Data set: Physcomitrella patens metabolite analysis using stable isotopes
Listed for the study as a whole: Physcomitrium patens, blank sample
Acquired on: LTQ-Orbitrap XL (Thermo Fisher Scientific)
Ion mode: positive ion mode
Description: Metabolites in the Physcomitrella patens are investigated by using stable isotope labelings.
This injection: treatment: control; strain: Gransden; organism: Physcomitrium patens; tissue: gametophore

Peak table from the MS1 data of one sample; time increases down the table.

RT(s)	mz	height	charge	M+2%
910	197.712	3.8e4	-	-
910	339.245	3.7e4	-	-
910	365.298	3.0e4	-	-
910	281.235	2.9e4	-	-
910	578.573	2.2e4	-	-
910	578.449	2.1e4	-	-
910	170.423	2.1e4	-	-
910	472.495	2.0e4	-	-
910	170.409	1.8e4	-	-
910	197.098	1.7e4	-	-
910	169.897	1.7e4	-	-
911	252.243	1.5e5	1	-
911	266.223	1.1e5	1	-
911	196.152	8.1e4	-	-
911	677.616	8.1e4	-	-
911	713.593	7.6e4	1	-
911	740.612	7.0e4	-	-
911	723.622	7.0e4	-	-
911	188.628	4.8e4	-	-
911	197.706	4.6e4	-	-
911	188.614	4.5e4	-	-
911	188.624	4.1e4	-	-
911	188.636	4.0e4	-	-
911	170.649	3.9e4	-	-
911	169.902	3.7e4	3	-
911	134.107	3.6e4	-	-
911	188.639	3.4e4	-	-
911	188.611	3.1e4	-	-
911	656.240	3.0e4	-	-
911	578.558	2.9e4	-	-
911	188.608	2.8e4	-	-
911	170.385	2.5e4	-	-
911	188.654	2.4e4	-	-
911	610.224	2.4e4	-	-
911	340.039	2.4e4	-	-
911	330.209	2.1e4	-	-
911	188.651	2.1e4	-	-
911	147.047	2.1e4	-	-
911	140.623	2.1e4	-	-
911	182.165	2.1e4	-	-
911	170.369	2.1e4	-	-
911	170.394	1.9e4	-	-
911	188.597	1.8e4	-	-
911	197.704	1.8e4	-	-
911	578.649	1.7e4	-	-
913	170.174	1.3e5	2	-
913	170.177	1.3e5	2	-
913	339.288	1.1e5	1	-
913	170.141	1.1e5	2	-
913	375.092	1.1e5	1	-
913	170.142	9.9e4	2	-
913	339.341	9.5e4	1	-
913	339.337	8.9e4	1	-
913	340.323	8.4e4	-	-
913	339.280	8.4e4	1	-
913	339.284	8.3e4	-	-
913	280.229	7.0e4	-	-
913	339.352	6.9e4	-	-
913	192.670	6.9e4	-	-
913	339.361	6.3e4	-	-
913	154.123	5.4e4	-	-
913	339.261	5.4e4	-	-
913	339.264	5.0e4	-	-
913	188.632	4.6e4	-	-
913	197.708	4.4e4	-	-
913	188.620	4.4e4	-	-
913	188.644	4.0e4	-	-
913	188.641	3.9e4	-	-
913	188.617	3.6e4	-	-
913	170.670	3.2e4	-	-
913	170.449	3.0e4	-	-
913	340.301	3.0e4	-	-
913	188.605	2.8e4	-	-
913	188.647	2.6e4	-	-
913	170.403	2.5e4	-	-
913	252.231	2.5e4	-	-
913	197.092	2.3e4	-	-
913	188.657	2.2e4	-	-
913	392.119	2.1e4	-	-
913	170.373	2.1e4	-	-
913	188.601	2.0e4	-	-
913	169.934	2.0e4	-	-
913	169.645	1.9e4	-	-
913	170.379	1.8e4	-	-
913	680.394	1.8e4	-	-
913	790.832	1.7e4	-	-
913	188.593	1.7e4	-	-
913	120.075	1.7e4	-	-
914	195.648	1.1e5	-	-
914	280.232	6.0e4	-	-
914	358.113	2.9e4	-	-
914	317.225	2.1e4	-	-
916	195.153	7.8e4	2	-
916	578.679	2.9e4	-	-
916	195.139	2.6e4	-	-
916	578.704	2.5e4	-	-
916	389.280	1.8e4	-	-
916	195.159	1.8e4	-	-
917	288.171	5.9e4	-	-
917	115.075	5.9e4	-	-
917	559.177	3.9e4	-	-
917	133.086	3.6e4	-	-
917	633.444	3.2e4	-	-
917	342.215	2.4e4	-	-
919	957.367	1.1e5	1	-
919	479.187	1.1e5	2	-
919	195.158	4.0e4	-	-
919	330.218	3.9e4	-	-
919	195.156	3.8e4	-	-
919	195.127	1.7e4	-	-
919	408.144	1.6e4	-	-
921	196.157	8.6e4	2	-
921	242.085	7.9e4	1	-
922	306.166	7.6e4	-	-
922	490.065	2.8e4	-	-
922	411.235	2.2e4	-	-
924	186.956	1.5e5	-	-
924	238.191	1.1e5	1	-
924	406.134	3.2e4	1	-
924	298.150	2.0e4	-	-
926	339.304	4.6e4	-	-
927	208.655	1.2e5	2	-
927	319.186	1.8e4	-	-
929	414.161	1.1e5	1	-
929	379.124	6.5e4	-	-
929	634.257	6.1e4	1	-
929	361.113	3.4e4	-	-
929	397.134	1.9e4	-	-
929	395.051	1.9e4	-	-
931	180.138	1.3e5	1	-
931	171.149	1.3e5	-	-
931	416.302	7.1e4	1	-
931	602.129	2.7e4	-	-
931	610.224	2.0e4	1	-
931	269.059	1.8e4	-	-
934	440.166	1.5e5	1	-
934	316.085	9.7e4	1	-
934	388.117	3.2e4	-	-
934	135.102	3.1e4	-	-
936	180.144	1.2e5	2	-
936	485.359	1.1e5	1	-
936	359.281	9.7e4	1	-
936	163.152	3.8e4	2	-
936	460.158	2.7e4	-	-
936	325.296	2.6e4	1	-
936	333.202	2.2e4	1	-
936	521.335	1.7e4	-	-
936	233.150	1.6e4	-	-
939	110.020	7.4e4	-	-
939	189.123	3.0e4	-	-
941	302.196	1.4e5	1	-
941	361.077	7.8e4	1	-
941	163.133	6.3e4	-	-
941	571.180	3.2e4	-	-
941	479.187	2.5e4	-	-
941	262.129	2.4e4	-	-
941	771.314	2.2e4	1	-
941	276.108	1.9e4	-	-
944	377.647	6.3e4	2	-
944	569.209	5.4e4	1	-
944	416.232	1.8e4	-	-
946	315.119	8.1e4	1	-
946	256.850	4.5e4	3	-
946	603.216	2.5e4	-	-
946	203.139	1.9e4	-	-
946	494.187	1.8e4	-	-
948	171.149	1.4e5	-	-
948	195.088	9.9e4	-	-
948	102.091	7.5e4	-	-
948	214.655	7.2e4	2	-
948	428.302	4.2e4	1	-
948	436.342	3.9e4	1	-
948	676.129	2.9e4	1	-
951	147.044	6.0e4	-	-
951	283.081	2.0e4	-	-
951	273.779	1.9e4	-	-
951	265.112	1.8e4	-	-
953	515.187	7.2e4	1	-
953	522.182	3.0e4	-	-
953	236.678	2.6e4	-	-
955	221.170	3.5e4	-	-
955	274.845	2.4e4	-	-
955	271.093	2.3e4	-	-
957	315.108	1.4e5	1	-
957	359.263	5.4e4	-	-
957	180.156	5.1e4	2	-
957	279.086	4.7e4	-	-
957	219.065	4.2e4	-	-
957	180.157	4.2e4	2	-
957	180.131	3.9e4	2	-
957	359.256	3.1e4	1	-
957	673.381	2.8e4	1	-
957	261.076	2.5e4	-	-
957	180.107	2.2e4	-	-
957	359.313	2.0e4	-	-
957	368.019	1.8e4	-	-
957	360.165	1.7e4	-	-
957	359.247	1.7e4	-	-
958	359.273	1.4e5	-	-
958	180.137	1.3e5	2	-
